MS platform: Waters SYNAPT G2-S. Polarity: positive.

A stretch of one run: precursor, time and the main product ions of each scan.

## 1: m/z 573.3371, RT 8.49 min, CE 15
productMz = [213.150,215.045,275.076,322.134,361.061,385.179,425.104,439.094,443.057,447.463,493.207,495.373,511.225,573.343]
ab = [54,95,48,76,105,95,59,51,59,90,46,54,112,999]

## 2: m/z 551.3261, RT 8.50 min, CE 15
productMz = [102.047,141.055,173.079,216.834,268.871,335.025,369.831,377.189,435.751,503.223,509.874,512.733,551.318,551.330]
ab = [58,63,71,71,74,55,55,71,58,82,82,77,452,999]

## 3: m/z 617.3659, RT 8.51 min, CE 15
productMz = [181.166,193.980,227.199,248.250,272.880,288.837,337.223,448.502,481.262,538.800,599.319,604.134,604.746,617.364]
ab = [171,234,200,183,194,160,154,206,234,166,166,354,320,999]

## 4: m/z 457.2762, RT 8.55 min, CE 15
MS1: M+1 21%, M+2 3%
productMz = [313.161,457.277]
ab = [8,999]

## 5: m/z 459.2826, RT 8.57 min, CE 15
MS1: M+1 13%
productMz = [142.937,179.016,207.014,249.130,258.831,292.922,314.168,331.172,362.207,383.981,419.883,442.257,457.277,459.279]
ab = [191,176,93,167,98,132,132,98,132,108,132,137,98,999]

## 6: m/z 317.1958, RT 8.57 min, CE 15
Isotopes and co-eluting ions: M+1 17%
productMz = [107.086,121.099,155.908,162.106,199.024,199.983,215.089,236.118,244.177,247.169,259.129,263.221,282.113]
ab = [350,749,575,575,350,595,549,425,999,400,475,549,375]

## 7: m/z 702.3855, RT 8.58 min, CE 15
productMz = [194.076,269.963,270.876,374.752,394.406,411.223,498.720,522.885,561.528,569.994,651.820,659.216,668.911,675.828]
ab = [169,999,156,219,175,162,237,343,206,350,175,306,450,381]

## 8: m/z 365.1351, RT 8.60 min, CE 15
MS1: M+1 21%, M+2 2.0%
productMz = [112.077,124.863,163.078,177.121,192.237,222.848,251.136,263.719,272.126,272.140,273.816,274.206,287.779,365.132]
ab = [72,64,67,60,45,93,54,53,60,65,46,131,44,999]

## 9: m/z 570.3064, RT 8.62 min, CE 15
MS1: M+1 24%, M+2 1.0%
productMz = [115.067,118.925,168.109,315.177,371.021,397.214,417.790,435.229,507.210,510.261,523.278,540.805,546.783,570.308]
ab = [18,24,14,15,15,24,16,21,16,16,14,13,16,999]

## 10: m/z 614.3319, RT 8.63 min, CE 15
productMz = [111.040,177.087,217.046,323.889,328.144,382.033,396.797,416.279,468.266,526.234,574.344,590.448,596.672,597.849]
ab = [637,536,463,594,637,579,478,550,507,999,767,825,739,478]

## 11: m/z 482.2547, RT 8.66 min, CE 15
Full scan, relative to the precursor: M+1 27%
productMz = [171.109,219.938,220.227,254.118,259.286,287.151,360.991,370.373,396.693,407.129,429.253,436.212,479.262,482.255]
ab = [80,70,74,65,67,58,108,66,101,58,62,63,80,999]

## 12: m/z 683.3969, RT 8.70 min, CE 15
productMz = [215.093,232.844,295.104,385.183,421.237,429.082,445.107,587.568,595.659,595.833,624.695,626.342,659.698,683.400]
ab = [73,73,110,83,73,85,78,78,146,93,115,105,315,999]

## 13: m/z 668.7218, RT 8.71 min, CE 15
productMz = [463.003,523.658,533.346,566.821,582.446,616.014,625.019,625.035,625.976,626.030,643.899,645.031,656.019,668.716]
ab = [166,224,220,211,228,174,618,170,178,365,216,191,291,999]

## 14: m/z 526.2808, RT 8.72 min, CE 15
productMz = [147.081,198.869,202.090,244.881,261.110,301.166,313.179,328.912,336.122,339.838,385.173,385.181,412.864,511.218]
ab = [512,512,640,640,509,999,897,845,512,538,545,648,640,897]

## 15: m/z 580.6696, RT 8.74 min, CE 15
productMz = [126.112,155.069,197.908,331.674,341.839,442.965,463.247,477.266,485.259,492.594,526.527,561.327,577.326,580.670]
ab = [8,8,9,11,9,9,8,9,9,14,10,14,10,999]

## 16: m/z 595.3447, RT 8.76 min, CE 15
productMz = [165.092,243.822,359.200,525.284,537.294,551.652,551.993,552.088,563.361,566.671,567.334,582.266,593.586,595.345]
ab = [28,46,32,37,31,58,33,35,34,29,92,36,33,999]

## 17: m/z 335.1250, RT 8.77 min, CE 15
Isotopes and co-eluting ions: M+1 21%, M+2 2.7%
productMz = [129.071,162.079,162.991,167.144,189.166,201.101,233.135,261.763,270.114,276.095,335.128]
ab = [260,352,213,195,176,148,195,241,315,148,999]

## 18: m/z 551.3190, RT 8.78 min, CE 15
productMz = [215.088,304.837,353.190,407.202,417.263,463.238,507.287,507.958,517.296,522.305,539.332,543.349,545.071,551.320]
ab = [19,26,27,27,19,21,20,44,26,37,24,21,41,999]

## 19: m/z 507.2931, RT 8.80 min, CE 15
productMz = [151.021,199.047,199.094,227.068,270.241,304.880,344.353,349.944,353.420,364.758,390.811,430.261,456.087,507.293]
ab = [23,16,19,18,23,18,19,18,16,26,29,16,24,999]

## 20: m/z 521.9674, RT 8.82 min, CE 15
productMz = [111.040,131.087,154.838,271.153,271.160,320.954,385.172,386.172,435.193,435.923,437.206,463.741,500.776,521.964]
ab = [46,36,47,58,39,46,51,125,63,60,47,46,43,999]

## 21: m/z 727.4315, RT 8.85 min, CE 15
productMz = [259.014,458.888,492.282,625.358,632.571,646.878,661.111,661.385,678.237,684.021,692.938,717.962,720.491,727.432]
ab = [14,20,31,17,20,17,16,15,14,26,17,16,16,999]

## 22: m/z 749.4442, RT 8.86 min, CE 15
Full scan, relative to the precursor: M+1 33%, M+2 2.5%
productMz = [494.726,618.922,639.375,661.891,672.366,683.392,684.402,686.382,689.405,690.886,691.313,728.992,734.780,749.444]
ab = [19,32,19,21,26,29,21,36,20,22,28,25,20,999]

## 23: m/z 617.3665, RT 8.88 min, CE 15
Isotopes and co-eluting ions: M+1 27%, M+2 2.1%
productMz = [179.818,266.921,304.319,315.178,322.258,343.394,476.017,500.101,551.303,551.334,574.823,581.307,615.691,617.367]
ab = [8,10,8,9,8,9,8,9,11,8,10,11,9,999]

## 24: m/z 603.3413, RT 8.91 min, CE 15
productMz = [133.088,140.032,173.936,195.830,296.889,404.796,509.329,529.316,560.317,573.334,573.346,584.664,603.336,603.347]
ab = [178,184,178,331,178,190,190,325,429,349,294,282,999,642]

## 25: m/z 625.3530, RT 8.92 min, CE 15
productMz = [169.079,243.074,287.145,303.142,349.196,363.179,372.122,385.172,394.090,400.721,418.708,437.239,599.329,625.355]
ab = [210,144,132,89,163,109,148,89,93,183,93,105,113,999]

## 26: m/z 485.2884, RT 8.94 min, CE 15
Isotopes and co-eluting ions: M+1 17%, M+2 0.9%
productMz = [178.781,199.095,210.932,271.158,295.246,359.208,375.203,391.194,396.281,417.907,419.225,451.914,479.242,485.289]
ab = [11,14,12,13,20,12,10,14,11,13,9,13,9,999]

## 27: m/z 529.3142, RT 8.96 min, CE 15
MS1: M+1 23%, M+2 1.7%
productMz = [108.055,133.064,260.863,331.725,349.162,359.203,372.796,431.495,455.735,463.272,463.287,473.338,484.774,529.317]
ab = [46,46,72,48,45,77,48,53,63,99,106,53,57,999]

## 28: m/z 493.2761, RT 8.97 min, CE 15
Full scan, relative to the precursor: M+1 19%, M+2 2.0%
productMz = [121.010,121.015,121.065,147.083,164.931,186.909,243.123,271.150,359.200,373.285,375.205,427.884,460.674,463.273]
ab = [310,395,440,466,280,866,999,373,306,413,360,519,293,573]

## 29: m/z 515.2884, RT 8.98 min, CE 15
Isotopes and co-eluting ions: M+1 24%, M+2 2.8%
productMz = [139.073,140.961,147.080,158.151,184.890,239.882,256.888,313.896,391.282,395.314,401.158,427.302,480.169,515.293]
ab = [854,489,671,489,510,387,448,693,469,489,448,428,611,999]

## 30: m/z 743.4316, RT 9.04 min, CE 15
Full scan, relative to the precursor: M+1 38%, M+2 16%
productMz = [313.870,325.993,389.185,441.237,449.233,485.515,582.158,606.040,611.794,656.318,710.395,710.890,711.397,743.432]
ab = [12,12,20,33,12,20,18,13,21,14,11,37,49,999]

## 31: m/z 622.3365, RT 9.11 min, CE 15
productMz = [147.071,149.048,241.102,264.024,419.235,435.235,441.378,536.145,562.290,592.380,595.331,604.211,605.490,622.337]
ab = [34,29,48,34,30,35,54,32,42,42,35,30,35,999]

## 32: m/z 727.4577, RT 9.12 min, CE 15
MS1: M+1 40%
productMz = [226.226,316.870,460.393,525.663,526.705,541.431,571.504,616.861,663.626,686.440,690.771,694.435,694.458,727.454]
ab = [21,28,22,54,38,23,36,38,24,24,26,34,26,999]

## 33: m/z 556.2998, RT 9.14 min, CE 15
productMz = [146.953,267.824,348.711,348.857,351.379,367.258,401.043,402.003,409.662,411.963,423.493,506.327,518.982,556.299]
ab = [35,38,53,32,32,45,32,32,33,37,38,34,42,999]

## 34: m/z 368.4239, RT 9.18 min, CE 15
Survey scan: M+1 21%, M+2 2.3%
productMz = [135.912,156.911,162.080,221.103,223.012,233.033,268.261,305.021,325.212,334.963,368.423]
ab = [22,27,33,33,24,27,21,36,107,21,999]

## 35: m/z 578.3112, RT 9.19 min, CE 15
productMz = [129.078,137.134,159.028,314.991,330.790,356.240,366.175,400.318,408.238,424.747,459.263,490.220,557.971,578.303]
ab = [440,698,440,959,660,560,460,719,619,600,999,440,479,619]

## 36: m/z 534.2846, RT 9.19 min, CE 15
productMz = [164.929,186.910,216.057,217.834,247.205,287.149,343.218,349.239,351.919,380.093,386.183,396.167,399.171,448.215]
ab = [552,868,631,526,683,578,736,999,683,736,710,973,552,605]

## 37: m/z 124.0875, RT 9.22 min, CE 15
productMz = [100.027,101.942,102.957,103.955,107.962,112.009,120.109,120.936,121.963,124.086]
ab = [454,787,575,726,999,454,515,540,545,484]

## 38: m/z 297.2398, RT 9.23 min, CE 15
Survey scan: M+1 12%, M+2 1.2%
productMz = [112.076,155.868,170.061,174.862,178.197,184.050,195.887,225.106,238.045,247.113,252.127,268.780,297.236,297.242]
ab = [138,157,267,138,138,203,129,194,258,276,184,203,497,999]

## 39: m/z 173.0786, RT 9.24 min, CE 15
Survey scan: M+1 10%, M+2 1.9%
productMz = [106.067,117.056,132.079,136.089,158.099,159.104,161.099]
ab = [690,333,999,523,500,476,476]

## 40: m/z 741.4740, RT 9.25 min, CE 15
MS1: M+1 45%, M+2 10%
productMz = [128.955,209.041,224.024,345.859,395.703,474.187,475.501,498.687,556.413,569.787,601.316,641.340,657.938,741.474]
ab = [23,27,24,26,39,37,27,35,24,42,39,28,42,999]

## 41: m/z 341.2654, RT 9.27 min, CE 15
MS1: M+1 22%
productMz = [107.147,124.936,137.915,147.975,218.244,232.140,239.782,249.034,272.916,289.139,300.913,313.280,321.757,341.266]
ab = [43,50,40,54,46,40,61,53,54,51,40,47,47,999]

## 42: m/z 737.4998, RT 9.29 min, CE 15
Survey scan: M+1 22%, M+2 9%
productMz = [294.169,341.742,468.796,506.845,544.853,585.539,596.576,671.895,681.902,683.046,683.387,706.413,706.919,737.503]
ab = [182,217,211,164,200,246,182,340,282,211,288,223,270,999]

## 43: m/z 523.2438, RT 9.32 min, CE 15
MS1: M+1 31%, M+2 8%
productMz = [104.107,149.093,184.077,184.886,184.893,186.884,193.044,244.121,267.155,287.837,348.112,353.272,366.849,451.236]
ab = [466,396,330,999,997,343,330,763,451,468,399,382,434,347]

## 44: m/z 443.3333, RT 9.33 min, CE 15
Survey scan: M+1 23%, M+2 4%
productMz = [175.037,184.891,186.880,199.144,222.905,247.071,266.871,289.163,322.094,325.264,376.080,397.418,411.292,443.332]
ab = [19,68,19,34,33,30,34,19,19,20,37,38,21,999]

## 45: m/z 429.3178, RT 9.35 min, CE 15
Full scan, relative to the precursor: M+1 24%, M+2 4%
productMz = [311.293,401.854,429.317]
ab = [14,5,999]

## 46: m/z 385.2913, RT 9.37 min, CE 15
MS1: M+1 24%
productMz = [129.976,182.119,184.887,191.167,269.174,297.247,299.073,299.219,336.959,356.714,364.093,375.953,380.989,385.292]
ab = [8,6,17,10,9,6,6,6,7,9,8,9,6,999]

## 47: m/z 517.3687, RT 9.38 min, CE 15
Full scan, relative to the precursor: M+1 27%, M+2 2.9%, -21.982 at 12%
productMz = [166.040,200.863,202.885,226.924,248.031,273.125,282.050,299.238,364.830,381.663,429.385,438.162,503.468,517.371]
ab = [130,104,85,101,85,95,82,164,92,79,79,89,142,999]

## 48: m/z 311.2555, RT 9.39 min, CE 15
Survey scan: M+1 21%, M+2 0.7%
productMz = [110.104,121.029,173.154,184.890,196.086,236.952,242.193,246.106,260.937,266.930]
ab = [346,383,596,865,615,653,884,384,999,308]

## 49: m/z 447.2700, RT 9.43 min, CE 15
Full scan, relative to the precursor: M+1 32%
productMz = [103.004,106.949,168.006,184.889,190.067,224.030,244.847,278.836,284.076,300.901,311.271,313.061,397.095,447.271]
ab = [55,95,37,40,81,35,39,51,37,37,35,58,28,999]

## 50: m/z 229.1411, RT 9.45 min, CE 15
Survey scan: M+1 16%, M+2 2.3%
productMz = [121.065,128.051,129.103,133.080,145.105,148.085,158.087,158.096,159.090,166.068,171.080,174.127,190.112,191.111]
ab = [848,592,605,605,696,484,636,726,848,999,666,939,598,636]

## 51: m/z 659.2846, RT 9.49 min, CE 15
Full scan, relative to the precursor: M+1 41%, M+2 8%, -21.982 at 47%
productMz = [226.774,234.256,252.873,301.311,304.346,322.907,349.306,453.307,488.694,497.778,512.698,536.620,588.304,659.289]
ab = [135,153,117,119,126,137,124,130,130,133,119,124,149,999]

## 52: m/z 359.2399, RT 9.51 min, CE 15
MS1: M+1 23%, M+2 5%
productMz = [148.101,173.946,194.242,260.126,262.170,268.299,272.227,293.224,314.086,325.037,327.975,328.147,333.123,359.241]
ab = [27,65,31,33,31,51,51,28,28,34,43,54,39,999]

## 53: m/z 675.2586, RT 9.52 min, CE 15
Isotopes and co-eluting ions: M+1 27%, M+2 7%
productMz = [152.934,182.896,200.862,233.080,348.812,381.102,405.057,444.341,460.908,503.373,551.273,638.708,639.742,659.191]
ab = [292,348,999,292,337,393,584,370,348,314,348,561,449,314]

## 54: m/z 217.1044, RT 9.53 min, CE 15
productMz = [110.073,132.080,134.072,136.089,139.088,149.107,150.104,160.123,191.089,198.101,199.104,202.076,212.205,217.105]
ab = [696,929,627,999,953,511,929,976,441,441,674,883,743,488]

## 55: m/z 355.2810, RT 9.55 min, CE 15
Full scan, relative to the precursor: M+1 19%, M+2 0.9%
productMz = [131.053,137.917,155.812,166.936,182.028,187.198,208.781,222.995,233.077,268.952,279.312,308.305,338.218,355.282]
ab = [45,41,39,33,38,48,46,35,41,59,34,49,52,999]

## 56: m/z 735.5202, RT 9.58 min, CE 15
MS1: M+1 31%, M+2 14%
productMz = [174.940,244.889,268.851,349.889,363.245,378.733,421.759,530.769,537.493,562.026,627.096,708.920,724.327,735.510]
ab = [174,163,169,186,163,203,192,169,221,291,174,285,186,999]

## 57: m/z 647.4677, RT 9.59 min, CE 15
productMz = [128.957,151.035,242.926,284.748,306.829,434.204,442.101,571.825,577.267,579.359,606.410,611.912,647.459,647.475]
ab = [48,61,55,106,58,61,48,46,48,54,52,56,409,999]

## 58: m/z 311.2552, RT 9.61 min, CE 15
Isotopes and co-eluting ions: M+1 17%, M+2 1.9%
productMz = [107.087,109.081,115.140,131.062,166.194,169.961,179.893,239.835,262.786,273.759,275.271,287.857,298.054,311.258]
ab = [163,168,209,174,184,347,174,265,296,270,184,250,174,999]

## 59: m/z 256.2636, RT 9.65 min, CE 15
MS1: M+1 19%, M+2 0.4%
productMz = [117.068,133.103,140.051,142.972,145.050,147.080,159.120,170.187,175.083,175.793,198.103,201.109,215.125,256.260]
ab = [166,280,131,262,201,210,340,218,332,131,314,201,146,999]

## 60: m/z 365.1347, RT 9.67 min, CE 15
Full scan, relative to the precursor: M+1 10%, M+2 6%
productMz = [217.143,228.135,247.206,249.111,279.018,282.876,283.149,316.032,319.185,339.344,365.132]
ab = [233,310,195,195,311,259,195,324,233,181,999]

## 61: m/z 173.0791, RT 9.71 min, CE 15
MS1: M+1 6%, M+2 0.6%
productMz = [103.053,108.114,117.055,118.042,118.062,132.069,142.069,142.079,144.080,146.099,157.042,158.094,160.099,161.087]
ab = [464,394,394,762,762,657,599,762,868,552,999,421,394,421]

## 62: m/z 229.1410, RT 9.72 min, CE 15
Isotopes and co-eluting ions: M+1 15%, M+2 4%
productMz = [105.045,121.066,125.085,125.090,145.089,148.086,159.103,160.088,163.094,174.127,196.078,200.139,204.108,229.143]
ab = [318,454,486,361,560,374,394,363,409,484,439,484,454,999]

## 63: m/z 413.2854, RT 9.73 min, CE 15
productMz = [146.960,147.120,162.014,184.890,212.262,253.144,259.131,260.865,275.079,283.259,287.131,297.269,302.141,341.096]
ab = [500,631,833,700,666,999,666,633,665,733,533,766,899,600]

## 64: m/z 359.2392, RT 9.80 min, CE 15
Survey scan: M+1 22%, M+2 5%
productMz = [119.087,126.975,149.096,173.129,184.007,226.930,234.809,278.138,299.280,300.219,303.130,304.786,331.044,359.239]
ab = [41,48,35,41,39,35,36,34,46,32,38,36,49,999]

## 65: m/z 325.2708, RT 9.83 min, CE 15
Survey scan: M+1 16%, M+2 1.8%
productMz = [112.098,146.834,184.931,186.222,187.219,199.835,216.010,283.782,290.161,302.253,309.023,320.974,322.978,325.272]
ab = [203,314,238,259,188,177,238,253,183,188,218,259,294,999]

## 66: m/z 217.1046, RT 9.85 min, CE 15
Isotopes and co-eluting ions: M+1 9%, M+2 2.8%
productMz = [120.079,130.064,134.088,135.089,149.107,159.093,160.085,161.096,162.104,164.121,177.106,189.058,213.158,217.108]
ab = [523,999,690,452,357,452,404,500,404,523,452,476,595,500]

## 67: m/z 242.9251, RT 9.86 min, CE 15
productMz = [109.074,123.068,145.065,148.088,171.121,180.180,201.828,226.083]
ab = [999,547,399,380,666,714,975,619]

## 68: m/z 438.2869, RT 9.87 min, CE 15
productMz = [109.988,115.100,135.021,141.073,158.819,221.818,223.161,227.202,249.030,364.250,373.121,401.153,401.285,425.215]
ab = [764,646,820,579,500,764,702,999,881,676,529,705,764,676]

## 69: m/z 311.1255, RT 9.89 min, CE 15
productMz = [117.998,128.905,136.005,143.919,147.096,147.969,152.104,184.890,191.779,234.933,239.155,245.032,277.782,280.222]
ab = [478,999,478,549,647,549,619,563,464,577,492,605,506,774]

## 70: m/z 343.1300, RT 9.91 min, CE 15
productMz = [149.999,174.055,186.140,194.084,195.915,202.884,226.119,245.094,252.791,255.160,264.266,269.826,298.348,318.316]
ab = [322,393,344,246,246,442,311,311,262,311,344,999,819,459]

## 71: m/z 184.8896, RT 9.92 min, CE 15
productMz = [103.054,107.060,135.009,172.090]
ab = [625,999,625,666]

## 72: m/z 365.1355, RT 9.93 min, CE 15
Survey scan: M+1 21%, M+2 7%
productMz = [184.889,296.915,325.272,341.124]
ab = [999,291,291,291]

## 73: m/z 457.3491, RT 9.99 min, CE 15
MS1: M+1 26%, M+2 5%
productMz = [108.964,159.117,184.889,186.982,239.880,255.024,260.856,271.197,316.279,364.746,383.141,391.214,455.366,457.349]
ab = [59,76,209,64,49,76,61,110,64,76,91,64,61,999]

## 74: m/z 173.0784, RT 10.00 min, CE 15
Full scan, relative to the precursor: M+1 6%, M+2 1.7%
productMz = [105.071,127.056,130.119,131.086,134.095,142.069,144.082,145.087,146.097,160.109,160.113]
ab = [421,841,655,579,445,579,631,394,999,366,794]

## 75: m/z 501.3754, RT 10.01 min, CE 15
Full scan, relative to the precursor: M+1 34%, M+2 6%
productMz = [108.082,184.887,186.917,200.864,278.941,280.065,340.923,355.959,359.374,391.867,427.335,439.326,468.557,501.370]
ab = [346,469,250,577,260,423,240,365,240,327,336,596,413,999]

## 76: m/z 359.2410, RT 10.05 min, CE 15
productMz = [144.929,170.998,219.099,224.030,240.269,247.169,271.078,280.979,291.137,301.960,305.156,316.141,344.279,359.239]
ab = [17,19,20,22,44,22,31,49,35,20,25,20,17,999]

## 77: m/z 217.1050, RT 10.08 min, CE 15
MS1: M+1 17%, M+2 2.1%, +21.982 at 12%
productMz = [123.117,126.874,127.016,130.064,134.100,137.035,138.154,170.210,181.931,184.867,185.988,204.081,207.973,217.103]
ab = [492,432,408,633,999,506,492,450,746,999,436,872,366,436]

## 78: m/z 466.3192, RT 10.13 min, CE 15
productMz = [113.011,123.837,218.861,261.919,265.047,265.963,284.851,315.053,327.060,345.831,382.146,398.388,451.169,466.325]
ab = [79,104,83,129,112,116,174,87,91,120,95,87,150,999]

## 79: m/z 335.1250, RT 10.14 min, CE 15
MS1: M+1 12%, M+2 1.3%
productMz = [104.051,152.109,167.144,201.864,226.079,238.136,240.123,245.172,248.103,306.145]
ab = [999,357,357,357,333,523,547,500,474,571]

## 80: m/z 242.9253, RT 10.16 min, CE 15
productMz = [100.089,106.007,108.026,108.089,124.044,125.953,132.101,146.891,151.937,155.938,172.147,173.005,192.019,239.296]
ab = [780,546,999,890,999,578,500,546,718,546,578,562,515,562]

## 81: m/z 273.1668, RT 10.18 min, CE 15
productMz = [107.060,135.107,148.062,171.076,175.123,186.105,186.118,218.081,232.144,246.179,254.873,259.326,270.833,273.166]
ab = [255,255,285,235,398,255,418,285,214,235,194,235,235,999]

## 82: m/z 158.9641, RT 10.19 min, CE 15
productMz = [115.053,117.071,132.078,140.049,143.076,146.072,146.098,147.088]
ab = [809,761,594,333,357,951,999,666]

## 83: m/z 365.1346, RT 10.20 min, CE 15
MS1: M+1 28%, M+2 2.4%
productMz = [100.936,112.955,140.847,169.103,184.887,191.035,227.123,229.077,252.126,306.114,310.181,324.367,360.986,365.132]
ab = [363,383,450,466,411,372,389,430,763,391,509,763,391,999]

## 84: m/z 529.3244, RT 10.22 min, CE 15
productMz = [122.924,184.891,187.210,200.861,214.901,239.734,333.155,335.135,341.406,377.219,422.277,433.431,433.663,454.013]
ab = [910,632,679,910,682,999,720,746,910,746,733,923,682,771]

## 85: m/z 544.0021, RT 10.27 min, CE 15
productMz = [144.927,158.025,218.863,275.766,311.887,312.089,328.845,370.359,423.013,441.321,477.995,479.103,487.278,503.311]
ab = [999,714,856,628,685,799,885,828,999,628,742,599,999,799]

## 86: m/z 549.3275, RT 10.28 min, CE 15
productMz = [175.035,200.861,212.784,276.921,296.290,298.348,299.343,299.353,299.894,343.130,352.813,357.131,450.189,507.270]
ab = [521,465,726,502,447,999,570,464,521,484,447,465,484,875]

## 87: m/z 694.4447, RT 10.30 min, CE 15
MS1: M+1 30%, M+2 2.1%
productMz = [253.270,269.281,332.716,341.362,353.415,448.320,452.935,491.911,565.508,602.739,607.203,629.853,633.803,694.445]
ab = [14,16,14,15,22,16,16,16,24,17,14,16,17,999]

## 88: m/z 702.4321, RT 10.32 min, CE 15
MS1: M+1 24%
productMz = [158.964,226.949,246.972,247.206,453.426,522.803,553.329,568.151,595.416,636.384,650.913,669.902,672.439,702.434]
ab = [340,208,163,163,144,151,197,140,144,166,303,159,340,999]

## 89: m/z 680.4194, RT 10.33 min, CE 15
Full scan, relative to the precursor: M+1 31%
productMz = [122.925,134.020,158.966,217.836,260.870,421.251,467.212,528.767,545.890,622.781,650.414,650.922,658.092,680.416]
ab = [132,90,180,140,118,121,118,137,115,143,716,222,149,999]

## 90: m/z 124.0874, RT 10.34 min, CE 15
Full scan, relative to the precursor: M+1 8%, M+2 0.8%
productMz = [123.092,124.083,124.087,124.092]
ab = [893,404,999,563]

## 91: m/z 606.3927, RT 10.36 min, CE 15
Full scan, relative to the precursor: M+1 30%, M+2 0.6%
productMz = [100.880,171.791,200.863,201.866,268.851,281.051,284.684,304.848,321.257,471.116,548.232,566.026,602.819,606.394]
ab = [7,8,13,7,8,9,6,8,6,8,7,6,7,999]
